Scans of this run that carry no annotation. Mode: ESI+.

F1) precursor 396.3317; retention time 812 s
strong (>30%): 85.0391 133.0840 88.9710
medium (5-30%): 56.9291 239.1301 134.0671 71.0111 101.1240 59.9901 336.1730 379.4330 123.0460 378.2411 179.2001 120.8980 176.9920 200.0691 142.0241 150.9390 87.9771 69.0231 134.9970 106.9570 195.1260 83.0420 226.1330 95.0211 225.2440 66.9060
weak (<5%): 353.0040 105.0691 301.9080 110.9890 296.1390 335.1180 297.2751

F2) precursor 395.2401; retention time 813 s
strong (>30%): 133.0851 225.0700 335.1631 199.0710 121.0100
medium (5-30%): 197.1180 301.0920 95.0080 171.0130 317.0720 57.0730 231.1190 157.0900 261.1221 123.0451 377.3151 184.1401 107.0750 181.1051 83.0481 135.0430 293.2041 307.3260 313.3310 337.0041 105.0081 164.9221
weak (<5%): 143.1220 70.9871 349.3110 81.0640 359.2030 84.8970 321.2501 279.2210 87.0640

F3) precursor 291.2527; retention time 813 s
strong (>30%): 120.9710 249.1530 196.9640 123.0690 273.2040 56.9291 109.0820
medium (5-30%): 85.0841 95.0710 213.0650 104.9990 81.0190 159.0741 216.9841 135.0280 147.1390 88.8740 107.1380 149.1160 245.2550 97.0870 163.0531 175.0930 231.1260 248.8220 83.0501 165.0630 137.0170 173.0920 235.1580 199.1150 181.1771 92.9990 131.1300 66.8830 143.0651

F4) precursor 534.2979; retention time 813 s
strong (>30%): 102.1300
medium (5-30%): 104.0360 184.1870 119.0831 100.0900 240.0170 224.9660 239.2080 222.2160 516.2471 238.8601 149.0900 85.0780 221.0661 300.0601 226.0211 379.2610 299.1651
weak (<5%): 437.1650 167.0581 141.9261 86.0230 167.9710 56.9890 72.9730 97.1160 61.9721 133.1091

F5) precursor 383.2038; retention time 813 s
strong (>30%): 119.1391 197.1671 213.0370
medium (5-30%): 121.0930 365.1110 132.9680 326.9670 94.9251 123.0800 89.1010
weak (<5%): 109.0580 71.0141 56.9860 327.3831 84.9850 237.1470 164.8981 185.1371 266.9771 309.3100 319.0570

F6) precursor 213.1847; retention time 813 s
strong (>30%): 69.0161 56.9810 54.9451 97.1011 83.0110 156.9931 110.9850 95.0550 81.0360 170.9840
medium (5-30%): 71.0100 125.1020 99.0390 149.1710 143.0970 66.8990 185.1320 121.1530 130.9670 109.0620 195.1451 139.0260 135.0720 177.0750 141.0561 129.0740 166.9281 126.9961 105.0950 114.9990 93.0430 153.1080 79.0340 91.0480 142.0521 73.0150

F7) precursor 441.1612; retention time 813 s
strong (>30%): 98.9810 351.9920 119.0731
medium (5-30%): 423.3950 185.1260 123.0930 181.0610 203.0471 314.9720 89.0181
weak (<5%): 71.0311 163.9471 183.9721 81.0890 85.0730 153.0480 134.9811 341.1050 132.9900 57.8980 111.0401

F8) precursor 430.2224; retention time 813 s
strong (>30%): 133.0231 216.1060 119.1060 134.0641 395.2890
medium (5-30%): 359.9510 279.0950 359.1530 91.0611 111.0560 72.8990 176.0870 81.0500 261.1560 171.0810 166.9270 198.9210 341.8690 99.0240 159.0921 95.1271 204.1910 74.0631 151.0710 140.1571
weak (<5%): 149.1131 114.9791 225.9461 412.0121 129.0450 215.7710 69.0150 92.0581 135.1260 342.3040 163.1071

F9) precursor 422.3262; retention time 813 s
strong (>30%): 84.9140 81.0810 60.0351 349.1560 108.9370 95.0910
medium (5-30%): 179.0220 66.9981 201.9551 148.9960 133.0360 135.0310 404.2120 355.7430 143.1210 405.1340 97.0390 362.0731 216.0980 171.9110 351.3130 201.0970 336.0710 69.0880 243.0730 161.0671 172.8390 171.0881 184.2121 284.2710 106.9830 105.0231 374.4090 249.1370 150.0610 210.9810

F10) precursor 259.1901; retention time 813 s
strong (>30%): 173.0850 203.0320 56.9471 129.0791 241.2020 199.0210 157.0610 185.1440 111.0580 217.0161 175.1320 95.0691 161.1900 123.0120 101.1060 133.0720 83.0780 159.0620 143.0490 189.1460 213.1301
medium (5-30%): 121.1210 147.0770 171.0350 105.0410 201.2040 99.0990 69.0130 107.1080 214.9030 135.0260 131.1020 81.0480 57.9771 97.1070 148.8910

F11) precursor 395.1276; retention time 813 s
strong (>30%): 133.0220 335.1680 121.0471 225.0320
medium (5-30%): 197.0291 199.1131 300.9691 377.3060 171.0201 80.9190 95.0240 105.0571 317.0520 359.2671 123.1561 242.9631 165.0120 261.1081 231.0281 135.0050 56.9361 54.9450 163.1360 293.0830
weak (<5%): 85.1051 313.2071 192.9860 279.0450 219.1230 332.2060 237.0091 202.0941 289.0701 157.0320 217.1471 168.8540

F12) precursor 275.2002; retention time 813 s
strong (>30%): 105.0171 197.0070
medium (5-30%): 257.1440 85.0241 95.0860
weak (<5%): 108.9861 135.1180 164.9651

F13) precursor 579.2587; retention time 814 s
strong (>30%): 133.0661
medium (5-30%): 279.0350 119.0411
weak (<5%): 411.0190 519.1710 411.3730 561.1851 134.0370

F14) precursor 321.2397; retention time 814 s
strong (>30%): 303.1681 98.9600 81.0310 149.1120 109.0310 123.0700 95.0921 285.1681 121.0930 111.0451 107.1190 56.9420 189.1211
medium (5-30%): 147.0460 261.1330 69.0151 274.9500 172.9130 135.0341 133.0400 97.0780 247.1561 118.9570 125.1260 159.0961 209.0121 179.0651 175.1030 177.0011 293.1971 154.9840 243.1800 163.0940 83.0440 170.9091 164.9790

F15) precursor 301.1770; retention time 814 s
strong (>30%): 271.1470 255.1461 242.0580 283.2520 134.9790 282.9471 56.9570 95.1090 241.2920 111.0580 123.0640 159.0400 217.1640 259.1330 212.9380 80.9821 171.0690 83.0910 172.8641 54.9660
medium (5-30%): 215.1140 68.9850 147.0450 109.0490 163.0780 131.1760 86.0880 149.0940 198.8230 185.1080 121.0880 161.1160 99.0150 71.0330 107.0710 173.2020

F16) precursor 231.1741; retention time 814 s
strong (>30%): 161.0680 57.0261 174.9870 133.0470 104.9440 185.0010
medium (5-30%): 146.9850 109.0270 119.0380 106.9830 121.0740 95.0100 145.0680 123.0740 156.9910 213.1540 143.0140 91.0890 97.0511 149.0280 100.9971 131.0981 171.1280 189.0071 173.0741 212.7920 93.0040 216.1891 129.0301 146.0190 153.0240 68.9630 160.1080 80.9600 203.1460 187.0350

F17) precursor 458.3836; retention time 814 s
strong (>30%): 127.1551 119.0830 199.0971 203.1841
medium (5-30%): 109.1460 153.0190 185.0770 405.2910 120.0581 71.0670 162.0150 189.1941 387.2010 133.1550 423.1790 83.0590 441.2610 181.1980 160.8070 173.1490 135.1190 440.3200 157.1481 306.9500 246.0731 317.1871 73.9910 180.8720 138.9530 430.4450 121.0911 243.1760 315.3661 330.1390 279.0791 144.9581

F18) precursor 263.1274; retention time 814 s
strong (>30%): 222.0700 134.1490 57.0110 204.1050 133.0161 136.0131 95.0990 81.0410 162.0580 115.0910 218.1670 219.2010 249.0320 82.9630 95.9370 107.0540 102.0391
medium (5-30%): 246.1930 205.0751 71.0470 229.1291 147.9440 247.2100 124.1551 186.1821 44.9370 66.9410 170.9691 92.9721 190.1391 234.9900 150.0880 97.0110 236.1700 122.9990 113.0340

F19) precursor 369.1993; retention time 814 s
strong (>30%): 148.9760 299.0880 167.0950 327.1700
medium (5-30%): 281.0511 225.1790 73.0121 90.9731
weak (<5%): 282.9910 351.2270 312.9980 56.9820

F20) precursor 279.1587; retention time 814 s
strong (>30%): 133.0630
medium (5-30%): 135.0540 107.0750 56.9160 69.0891 266.9360 95.0340 85.0330 151.0400 80.9870 91.0750 264.9980 72.9570 225.1460 109.1120 123.0740 54.9310 150.0220
weak (<5%): 97.0770 149.0040 121.0870 111.0960 105.0640 161.0690 119.0431 71.0110 99.0840 113.1410

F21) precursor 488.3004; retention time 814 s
strong (>30%): 119.0530 74.0041 135.0791
medium (5-30%): 123.1310 339.2680 133.0150 184.0181 81.0160 121.0180 470.1180 281.0280 374.2560
weak (<5%): 110.9461 202.0460 85.9420 84.0310 411.4070 56.8910 251.2500 329.3000 415.2040 275.0550 371.3711 245.2281 174.8600 102.1331 345.2350 379.1541 68.9401

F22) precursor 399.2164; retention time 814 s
strong (>30%): 119.1370
medium (5-30%): 199.0340 56.9921 101.0561 120.1050 83.1160 343.0920 212.9651 55.0060 299.2141 71.0780 111.0110 129.0470 142.9680 121.1230 98.9501
weak (<5%): 202.0340 85.0780 123.0550 146.9350

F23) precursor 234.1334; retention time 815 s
strong (>30%): 217.1461 173.0141 155.0240 111.0050
medium (5-30%): 82.9720 219.0651 89.0181 54.9660 56.9530 147.0121 100.8580 129.1091 216.1300 199.1380 206.0611 164.0751 216.7971 70.9801 68.9980 99.0611 197.9591 93.0370 109.9221 178.1770
weak (<5%): 135.0261 78.9320 59.0230 123.1500 58.0760 188.1530 97.0580 122.1070 133.0500 204.0970 174.0791 130.1750

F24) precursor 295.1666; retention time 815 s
strong (>30%): 225.0070
medium (5-30%): 91.0360 73.0230 56.9351 227.0121 221.1620 222.1030 193.0840 137.0430 239.0851 123.0831 133.0270 165.0170 277.2120 83.0720
weak (<5%): 101.0650 161.0470 175.0820 162.0681 267.1560 97.0761 249.1550 203.1180 179.0500 183.0621 85.0450 151.0640

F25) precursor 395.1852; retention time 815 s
strong (>30%): 133.0871 335.2380 225.0710 197.1010 199.0980
medium (5-30%): 121.0400 123.0980 377.3970 301.1890 135.0520 95.0441 171.0090 54.9621 181.1111 184.0080 376.9740 321.0620 359.2400 195.1951 99.0210 251.1641 317.2700 71.0550
weak (<5%): 353.2061 111.1370 223.1211 85.0240 148.9710 119.0570 349.1660 57.0290 307.0201 125.1171 86.9731 334.7900 172.9801

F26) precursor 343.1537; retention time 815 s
strong (>30%): 162.9841 105.0790
medium (5-30%): 91.0610 73.0640 325.2220 123.1340 240.1821 74.9951 80.9581 83.0830 202.1060 95.0911 92.0910 143.0351 282.9740 326.9240
weak (<5%): 111.0321 97.0970 85.1151 93.1280 150.9470 144.9650 69.0441 155.1181 101.1200 287.2670 158.9621 71.0880 197.0840 120.9040 301.1760 54.9781 265.0911 183.1591 133.0910 115.0580

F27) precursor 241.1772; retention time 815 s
strong (>30%): 88.0291 200.0140 57.0060 158.0020
medium (5-30%): 214.0471 81.0730 224.0761 111.1140 95.0480 71.0361 197.1811 86.0570 68.9601 54.9531 197.9991 85.0320 216.2081 97.0241 156.0301 123.0810 83.0620 179.1041 92.0610 126.0590 167.9561 169.1280 98.0780 159.0971 185.9570 218.7630 115.0361 108.0960 102.8871 109.1310 176.0610 96.0090

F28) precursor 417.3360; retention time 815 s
strong (>30%): 119.0950 120.0441
medium (5-30%): 120.9970 399.3120 135.0720
weak (<5%): 133.1140 123.0480 95.0740

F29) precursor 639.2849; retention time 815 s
strong (>30%): 583.2271 369.2900
medium (5-30%): 313.1490 527.1950 353.2510 621.0270 603.1840 621.4631 336.9670 283.1581 592.9300 553.2960 442.2800 583.9971 395.0420 136.9910 579.1241
weak (<5%): 607.2490 82.9860 180.9940 270.9111 164.9071 377.2280 246.2350 323.0680 201.9831 418.3790 540.8160 133.0601 225.0620 502.1471 295.2040 282.8190 334.6820 356.8890 534.9230

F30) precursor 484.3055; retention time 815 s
strong (>30%): 88.0490 133.0780 123.1480 89.0660 284.7520 216.0650
medium (5-30%): 202.0910 285.2971 85.0601 102.0590 334.7190 335.2900 184.0881 327.1670 56.9980 177.0490 413.0981 71.0290 84.1180 467.3450 392.3160 391.7590 384.3750 81.0421 203.1181 184.9661 284.1441 83.0331 143.1360 119.0950 217.1030 426.2081 229.1700 234.1640 245.2290 385.2060

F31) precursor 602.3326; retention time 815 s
strong (>30%): 119.0390 133.0460
medium (5-30%): 88.9891 85.0310 129.1100 299.0570 585.2390 142.0950 134.0690 201.0670 170.9880 111.0411 294.0950 519.2651 252.8650 347.1170 80.9051 214.9301 424.4590
weak (<5%): 177.0970 283.1490 401.2250 259.1920 542.6050 181.9950 560.1250 549.2030 327.2470 250.9310 419.3590 402.2300 123.1670 452.1510 524.2590 254.1350 255.0060

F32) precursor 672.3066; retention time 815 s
strong (>30%): 637.2880 581.3420
medium (5-30%): 525.1820 469.0810 393.0871 119.1590
weak (<5%): 258.1641 655.0920 123.0081 392.7231 197.1401 277.0000 470.1560 563.1541 499.2891 261.2540 580.5731

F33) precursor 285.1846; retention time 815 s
strong (>30%): 144.0320 142.1140 267.2711 56.9850 143.0030 98.9611 215.9770 160.0591 95.0220 269.1820 84.9780 160.9970 83.0611 54.9421 239.2060 68.9621 121.0900 187.0680 225.0321 256.9221 71.0290 197.1521
medium (5-30%): 135.1480 123.0281 199.1090 81.0140 89.0420 229.0800 243.0450 159.1780 97.0721 137.0330 169.1310 249.1171 124.9290 169.9691

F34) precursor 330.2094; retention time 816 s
strong (>30%): 91.0441 149.0341 66.9390 113.0620 95.0110
medium (5-30%): 84.9970 109.1500 81.0220 131.0701 83.0390 123.0520 295.2710 99.0580 57.0690 241.0110 223.0420 221.0870 68.9800 277.1931 97.0680 193.1900 239.1170
weak (<5%): 230.9610 312.2601 137.0900 267.1691 183.1101 226.9441 144.9411 111.0940 217.0981 107.0600 249.2660 121.1061 151.0760 55.0311

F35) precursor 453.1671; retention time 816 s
strong (>30%): 119.0900 120.1370
medium (5-30%): 210.1920 435.3570 135.0720 136.0210 393.1910 436.1431
weak (<5%): 227.1651 121.0031 416.9730 83.0610 123.1630 421.0391 425.1340 241.1701 336.2940 132.9690

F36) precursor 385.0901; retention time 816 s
strong (>30%): 224.9991 239.0260 221.0940
medium (5-30%): 299.0270 119.0851 295.1251 148.9751 99.0510 167.0361 73.0531 133.0390 90.9671 226.9370 123.1340 244.0141 334.8390 280.9951
weak (<5%): 312.9360 159.8930 201.9831 184.0330 285.2990

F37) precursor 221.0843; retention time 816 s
strong (>30%): 148.9570
medium (5-30%): 91.0091 73.0281 56.9500 145.0921 92.9910 208.0850 208.9931 181.1410 95.0431 163.0560 105.0790 135.1530 123.0780 177.0430 121.0350
weak (<5%): 75.0630 92.0090 167.0390 107.0920 144.0940 205.2220 195.0491 109.1161 55.0010 139.0440 69.0250

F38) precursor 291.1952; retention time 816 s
strong (>30%): 249.1160 121.0680 123.0410
medium (5-30%): 56.9460 197.1020 85.0620 255.1800 95.1280 109.1230 273.0060 135.0431 105.0540 217.2090 149.1111 81.0610 151.0640 163.0641 89.0701 159.0600 70.9771 175.0400 161.1340 199.1281 231.1010 215.1360 245.1790 83.0840 147.0141 132.9771 180.9220 113.1300 111.0501 171.1100 97.1210 44.9180 212.9460

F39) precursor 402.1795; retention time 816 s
strong (>30%): 227.0161 297.0330 225.0300 223.1080
medium (5-30%): 240.9140 226.0751 149.0580 239.1470 301.0560 99.0220 315.0611 299.0390 221.0450 241.2310 294.9970 167.0621 122.9660 296.0810 222.1140 285.2890 240.2551 100.0370 168.9700 201.9030 150.9421 101.9590 300.0310 386.1620 101.0580 281.1230 284.8110 73.0130 387.1450 90.9670 216.1880 58.9730

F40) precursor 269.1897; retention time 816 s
strong (>30%): 54.9971 69.0530 109.1050 123.1201 57.0140 81.0200 83.0660 95.0571 137.0090
medium (5-30%): 149.1690 121.1510 85.0150 135.0770 107.1160 97.0680 71.0520 213.0320 163.1691 191.2120 93.0800 151.1180 251.0480 67.0760 177.2110 127.0210 209.0660 233.2390 223.2510 205.1790 79.0330 125.0590 227.0981 155.0710 211.0790 241.0171 195.1851

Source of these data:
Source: Homo sapiens
Instrument: Orbitrap Eclipse
Sample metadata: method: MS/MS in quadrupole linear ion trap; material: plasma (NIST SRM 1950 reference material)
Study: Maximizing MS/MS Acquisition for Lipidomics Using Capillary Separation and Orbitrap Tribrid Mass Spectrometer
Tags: lipidomics, nanoLC, tribrid instrument
Accession: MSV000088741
